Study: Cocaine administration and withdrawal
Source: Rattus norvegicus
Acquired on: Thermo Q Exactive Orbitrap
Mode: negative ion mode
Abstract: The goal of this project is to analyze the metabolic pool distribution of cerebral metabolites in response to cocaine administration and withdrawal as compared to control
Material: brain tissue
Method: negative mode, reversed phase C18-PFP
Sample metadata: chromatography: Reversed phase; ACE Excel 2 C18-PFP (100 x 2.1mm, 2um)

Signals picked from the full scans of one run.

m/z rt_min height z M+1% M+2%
380.0 0.53 2.0e4 - - -
291.0 0.53 8.9e3 1 20 -
356.1 0.53 5.6e3 - - -
340.0 0.55 1.8e4 1 21 -
127.1 0.55 9.8e3 - - -
241.1 0.55 8.2e3 1 23 -
205.1 0.55 2.3e4 1 8 -
185.0 0.55 2.2e4 - - -
579.1 0.55 2.0e4 1 19 -
298.0 0.55 1.7e4 - - -
304.1 0.55 1.7e4 - - -
167.0 0.55 1.5e4 1 11 -
191.0 0.55 1.2e4 1 18 -
418.9 0.55 1.1e4 - - -
313.0 0.56 1.1e4 - - -
626.6 0.58 5.8e3 - - -
289.1 0.58 3.5e4 - - -
464.7 0.58 3.4e4 - - -
129.0 0.58 3.2e4 - - -
99.0 0.58 3.1e4 - - -
153.0 0.58 1.5e4 - - -
552.3 0.58 1.3e4 - - -
461.0 0.58 1.1e4 - - -
327.0 0.58 1.1e4 - - -
538.3 0.58 8.4e3 - - -
319.1 0.58 8.1e3 - - -
602.9 0.58 7.0e3 - - -
424.7 0.58 6.7e3 - - -
558.8 0.58 5.8e3 - - -
177.0 0.59 3.2e4 - - -
387.0 0.59 3.0e4 - - -
528.8 0.59 2.6e4 - - -
569.6 0.59 2.4e4 - - -
601.0 0.59 2.2e4 - - -
199.1 0.59 2.2e4 - - -
161.1 0.59 2.1e4 - - -
593.8 0.59 1.7e4 1 29 -
232.1 0.59 1.4e4 - - -
130.0 0.59 1.2e4 - - -
103.0 0.59 1.1e4 - - -
139.0 0.59 9.8e3 - - -
552.8 0.59 8.9e3 - - -
155.0 0.59 7.4e3 - - -
574.8 0.60 3.5e4 - - -
616.7 0.60 3.2e4 - - -
634.2 0.60 2.3e4 - - -
433.9 0.60 2.3e4 - - -
593.0 0.60 2.2e4 - - -
911.5 0.60 1.4e4 - - -
595.8 0.60 1.3e4 - - -
974.8 0.60 9.4e3 - - -
814.4 0.60 8.1e3 - - -
690.6 0.60 7.7e3 - - -
286.0 0.60 6.6e3 - - -
590.2 0.60 6.5e3 - - -
828.9 0.60 5.9e3 - - -
757.7 0.60 3.7e4 1 47 -
617.9 0.60 2.9e4 - - -
898.8 0.60 2.8e4 - - -
111.2 0.60 2.7e4 - - -
855.7 0.60 2.6e4 1 72 -
715.8 0.60 2.4e4 1 23 -
624.0 0.60 2.3e4 - - -
613.9 0.60 2.2e4 - - -
821.0 0.60 1.9e4 - - -
203.1 0.60 1.9e4 - - -
538.9 0.60 1.8e4 - - -
778.8 0.60 1.6e4 - - -
561.1 0.60 1.5e4 - - -
754.8 0.60 1.2e4 - - -
680.9 0.60 1.2e4 - - -
637.8 0.60 1.1e4 - - -
960.9 0.60 1.0e4 - - -
891.0 0.60 9.8e3 - - -
868.1 0.60 9.4e3 - - -
833.7 0.60 6.8e3 - - -
943.9 0.60 6.4e3 - - -
903.7 0.60 5.6e3 - - -
241.1 0.61 3.8e4 - - -
842.9 0.61 3.8e4 - - -
604.1 0.61 3.7e4 - - -
885.9 0.61 3.5e4 - - -
843.9 0.61 3.2e4 1 31 -
463.2 0.61 3.1e4 - - -
610.9 0.61 2.6e4 - - -
984.8 0.61 2.4e4 1 34 -
764.9 0.61 2.2e4 1 46 -
148.1 0.61 1.8e4 - - -
948.1 0.61 1.5e4 - - -
756.0 0.61 1.4e4 - - -
662.1 0.61 1.4e4 - - -
219.4 0.61 1.3e4 - - -
818.0 0.61 1.1e4 - - -
169.1 0.61 7.1e3 - - -
839.9 0.62 3.8e4 1 32 -
228.0 0.62 3.8e4 - - -
788.0 0.62 3.7e4 - - -
971.0 0.62 3.4e4 - - -
976.9 0.62 2.9e4 - - -
610.1 0.62 2.8e4 - - -
929.0 0.62 2.7e4 1 64 -
666.9 0.62 2.7e4 - - -
829.8 0.62 2.5e4 - - -
747.9 0.62 2.4e4 - - -
193.1 0.62 2.2e4 - - -
798.0 0.62 2.2e4 - - -
176.0 0.62 2.0e4 - - -
160.1 0.62 2.0e4 - - -
484.0 0.62 1.9e4 - - -
975.9 0.62 1.7e4 - - -
939.8 0.62 1.6e4 - - -
863.9 0.62 1.6e4 - - -
550.1 0.62 1.3e4 - - -
369.2 0.62 1.3e4 - - -
732.0 0.62 1.1e4 - - -
881.8 0.62 1.7e4 - - -
190.1 0.62 7.1e3 - - -
449.0 0.63 2.0e4 - - -
159.1 0.63 1.5e4 - - -
564.2 0.63 1.4e4 - - -
711.0 0.63 9.3e3 - - -
413.1 0.63 3.4e4 - - -
303.2 0.63 3.0e4 - - -
272.1 0.63 2.7e4 - - -
355.1 0.63 2.3e4 - - -
769.0 0.63 2.1e4 - - -
217.1 0.63 2.0e4 - - -
697.9 0.63 1.9e4 - - -
893.6 0.63 1.9e4 - - -
855.0 0.63 1.2e4 - - -
865.3 0.64 3.5e4 - - -
429.1 0.64 3.4e4 - - -
993.1 0.64 3.4e4 - - -
791.0 0.64 3.2e4 - - -
792.2 0.64 2.9e4 - - -
716.8 0.64 2.9e4 - - -
345.8 0.64 2.9e4 - - -
774.0 0.64 2.9e4 - - -
857.9 0.64 2.8e4 - - -
944.9 0.64 2.7e4 - - -
377.0 0.64 2.7e4 - - -
295.9 0.64 2.7e4 - - -
667.9 0.64 2.6e4 1 55 -
832.9 0.64 2.5e4 - - -
983.8 0.64 2.5e4 - - -
725.9 0.64 2.4e4 - - -
954.1 0.64 2.4e4 - - -
774.9 0.64 2.3e4 - - -
776.1 0.64 2.3e4 - - -
849.9 0.64 2.3e4 - - -
535.0 0.64 2.2e4 - - -
805.9 0.64 2.2e4 - - -
635.9 0.64 2.2e4 - - -
757.0 0.64 2.2e4 - - -
445.0 0.64 2.1e4 - - -
602.9 0.64 2.1e4 - - -
495.0 0.64 2.1e4 - - -
966.8 0.64 2.1e4 - - -
916.7 0.64 2.0e4 1 86 -
514.9 0.64 2.0e4 - - -
438.1 0.64 2.0e4 - - -
503.0 0.64 1.9e4 - - -
641.0 0.64 1.9e4 - - -
556.0 0.64 1.8e4 - - -
868.7 0.64 1.7e4 - - -
594.9 0.64 1.6e4 - - -
497.9 0.64 1.5e4 - - -
199.1 0.64 1.4e4 - - -
814.8 0.64 1.2e4 - - -
785.0 0.64 1.2e4 - - -
812.6 0.65 3.9e4 - - -
948.7 0.65 3.6e4 - - -
383.2 0.65 3.6e4 - - -
778.1 0.65 3.6e4 1 43 -
801.7 0.65 3.5e4 1 48 -
389.0 0.65 3.2e4 - - -
973.0 0.65 3.1e4 1 71 -
968.7 0.65 3.1e4 - - -
504.1 0.65 3.1e4 - - -
488.1 0.65 3.0e4 - - -
312.9 0.65 3.0e4 - - -
466.9 0.65 2.9e4 - - -
837.9 0.65 2.9e4 - - -
505.2 0.65 2.9e4 - - -
550.0 0.65 2.9e4 - - -
600.9 0.65 2.9e4 1 58 -
713.8 0.65 2.9e4 1 39 -
738.8 0.65 2.9e4 - - -
921.1 0.65 2.8e4 - - -
780.1 0.65 2.8e4 - - -
781.1 0.65 2.7e4 - - -
703.8 0.65 2.7e4 - - -
875.7 0.65 2.7e4 1 73 -
572.8 0.65 2.7e4 - - -
508.0 0.65 2.7e4 - - -
722.7 0.65 2.7e4 1 70 -
698.9 0.65 2.7e4 - - -
907.1 0.65 2.6e4 1 74 -
517.8 0.65 2.6e4 - - -
740.6 0.65 2.6e4 - - -
696.9 0.65 2.6e4 - - -
735.9 0.65 2.5e4 - - -
407.8 0.65 2.5e4 - - -
883.6 0.65 2.5e4 - - -
679.0 0.65 2.5e4 - - -
850.8 0.65 2.5e4 1 68 -
799.4 0.65 2.5e4 - - -
633.0 0.65 2.4e4 - - -
997.6 0.65 2.4e4 - - -
967.8 0.65 2.4e4 - - -
693.0 0.65 2.4e4 - - -
532.7 0.65 2.4e4 - - -
435.0 0.65 2.4e4 - - -
935.8 0.65 2.4e4 - - -
809.8 0.65 2.3e4 - - -
636.8 0.65 2.3e4 - - -
878.8 0.65 2.3e4 - - -
526.0 0.65 2.2e4 - - -
399.9 0.65 2.2e4 - - -
126.0 0.65 2.2e4 - - -
477.8 0.65 2.2e4 - - -
819.7 0.65 2.2e4 - - -
573.9 0.65 2.2e4 - - -
642.9 0.65 2.2e4 - - -
955.5 0.65 2.2e4 - - -
406.9 0.65 2.1e4 - - -
599.9 0.65 2.1e4 - - -
701.0 0.65 2.1e4 - - -
830.8 0.65 2.1e4 - - -
630.0 0.65 2.0e4 - - -
545.1 0.65 2.0e4 - - -
741.8 0.65 2.0e4 - - -
957.8 0.65 2.0e4 - - -
625.9 0.65 2.0e4 - - -
694.0 0.65 2.0e4 - - -
642.0 0.65 2.0e4 - - -
657.9 0.65 2.0e4 - - -
553.9 0.65 2.0e4 - - -
978.8 0.65 1.9e4 - - -
230.1 0.65 1.9e4 - - -
430.1 0.65 1.9e4 - - -
453.9 0.65 1.9e4 - - -
963.6 0.65 1.9e4 - - -
587.0 0.65 1.8e4 - - -
654.9 0.65 1.8e4 - - -
626.9 0.65 1.8e4 - - -
816.0 0.65 1.7e4 - - -
478.8 0.65 1.7e4 - - -
612.0 0.65 1.7e4 - - -
614.9 0.65 1.7e4 - - -
537.9 0.65 1.7e4 - - -
472.9 0.65 1.6e4 - - -
675.8 0.65 1.6e4 - - -
648.8 0.65 1.6e4 - - -
528.1 0.65 1.6e4 - - -
490.8 0.65 1.6e4 - - -
253.0 0.65 1.6e4 - - -
891.3 0.65 1.6e4 - - -
712.9 0.65 1.6e4 - - -
559.9 0.65 1.5e4 - - -
561.0 0.65 1.5e4 - - -
848.2 0.65 1.5e4 - - -
758.8 0.65 1.5e4 - - -
288.0 0.65 1.4e4 - - -
835.0 0.65 1.4e4 - - -
747.0 0.65 1.4e4 - - -
987.9 0.65 1.3e4 - - -
380.1 0.65 1.2e4 - - -
291.1 0.66 3.6e4 - - -
473.8 0.66 3.6e4 - - -
525.0 0.66 3.4e4 - - -
519.9 0.66 3.3e4 - - -
432.0 0.66 3.2e4 - - -
474.9 0.66 3.1e4 - - -
853.0 0.66 3.0e4 1 47 -
785.9 0.66 3.0e4 1 79 -
912.7 0.66 3.0e4 - - -
859.5 0.66 3.0e4 - - -
370.9 0.66 2.9e4 - - -
550.8 0.66 2.9e4 - - -
941.0 0.66 2.8e4 - - -
789.5 0.66 2.8e4 - - -
457.9 0.66 2.8e4 - - -
557.9 0.66 2.8e4 - - -
321.0 0.66 2.8e4 - - -
223.0 0.66 2.7e4 - - -
905.1 0.66 2.7e4 - - -
529.5 0.66 2.6e4 - - -
419.9 0.66 2.6e4 - - -
734.0 0.66 2.5e4 - - -
947.5 0.66 2.5e4 - - -
390.0 0.66 2.4e4 - - -
665.6 0.66 2.4e4 - - -
960.0 0.66 2.4e4 - - -
622.0 0.66 2.3e4 - - -
679.9 0.66 2.3e4 - - -
416.0 0.66 2.2e4 - - -
894.8 0.66 2.2e4 - - -
877.6 0.66 2.2e4 - - -
439.0 0.66 2.2e4 - - -
456.9 0.66 2.1e4 - - -
466.0 0.66 2.1e4 - - -
770.0 0.66 2.1e4 1 75 -
592.0 0.66 2.0e4 - - -
580.7 0.66 2.0e4 - - -
773.0 0.66 2.0e4 - - -
565.9 0.66 2.0e4 - - -
153.1 0.66 2.0e4 - - -
645.0 0.66 2.0e4 - - -
290.1 0.66 1.9e4 - - -
771.9 0.66 1.9e4 - - -
662.9 0.66 1.9e4 - - -
526.8 0.66 1.9e4 - - -
482.9 0.66 1.8e4 - - -
980.5 0.66 1.8e4 - - -
589.7 0.66 1.7e4 - - -
825.1 0.66 1.7e4 - - -
732.9 0.66 1.7e4 - - -
925.4 0.66 1.7e4 - - -
576.8 0.66 1.7e4 - - -
887.9 0.66 1.6e4 - - -
924.8 0.66 1.6e4 - - -
794.8 0.66 1.6e4 - - -
749.9 0.66 1.6e4 - - -
362.1 0.66 1.6e4 - - -
489.7 0.66 1.6e4 - - -
796.8 0.66 1.5e4 - - -
275.1 0.66 1.4e4 - - -
484.9 0.66 1.4e4 - - -
588.9 0.66 1.2e4 - - -
207.1 0.66 1.2e4 - - -
198.1 0.66 1.2e4 - - -
579.8 0.66 1.2e4 - - -
511.8 0.66 1.1e4 - - -
242.0 0.66 1.1e4 - - -
897.9 0.66 3.8e4 - - -
393.0 0.66 3.7e4 - - -
618.9 0.66 3.2e4 1 53 -
285.1 0.66 3.0e4 - - -
943.0 0.66 3.0e4 - - -
914.6 0.66 2.5e4 - - -
434.0 0.66 2.5e4 - - -
717.9 0.66 2.4e4 - - -
915.8 0.66 2.4e4 - - -
999.5 0.66 2.4e4 - - -
219.0 0.66 2.4e4 - - -
903.8 0.66 2.4e4 - - -
724.8 0.66 2.3e4 - - -
986.3 0.66 2.3e4 - - -
654.0 0.66 2.3e4 - - -
419.0 0.66 2.2e4 - - -
959.1 0.66 2.2e4 - - -
922.8 0.66 2.1e4 - - -
982.0 0.66 2.0e4 - - -
624.9 0.66 1.9e4 - - -
927.0 0.66 1.9e4 - - -
556.9 0.66 1.9e4 - - -
585.8 0.66 1.8e4 - - -
443.9 0.66 1.8e4 - - -
414.0 0.66 1.7e4 - - -
587.9 0.66 1.7e4 - - -
934.9 0.66 1.7e4 - - -
783.7 0.66 1.6e4 - - -
591.0 0.66 1.6e4 - - -
202.1 0.66 1.4e4 - - -
415.0 0.66 1.2e4 - - -
410.0 0.67 3.5e4 - - -
823.3 0.67 3.3e4 - - -
269.1 0.67 3.2e4 - - -
331.1 0.67 3.2e4 - - -
411.0 0.67 3.1e4 - - -
443.0 0.67 3.0e4 - - -
226.0 0.67 3.0e4 - - -
116.1 0.67 2.7e4 - - -
103.1 0.67 2.2e4 - - -
913.3 0.67 2.2e4 - - -
982.9 0.67 2.2e4 - - -
338.1 0.67 1.6e4 - - -
439.9 0.67 1.5e4 - - -
213.0 0.67 1.5e4 - - -
337.0 0.68 3.7e4 - - -
222.1 0.68 3.7e4 - - -
125.1 0.68 3.6e4 - - -
340.0 0.68 3.6e4 - - -
382.1 0.68 3.4e4 - - -
583.7 0.68 2.7e4 - - -
231.1 0.68 2.6e4 - - -
339.1 0.68 2.6e4 - - -
151.2 0.68 2.4e4 - - -
115.1 0.68 2.3e4 - - -
622.9 0.68 2.0e4 - - -
536.9 0.68 1.9e4 - - -
649.7 0.68 1.8e4 - - -
767.4 0.68 1.7e4 - - -
203.0 0.68 1.7e4 - - -
383.9 0.68 1.6e4 - - -
533.8 0.68 1.6e4 - - -
274.1 0.68 1.4e4 - - -
239.0 0.68 1.4e4 - - -
806.6 0.68 1.4e4 - - -
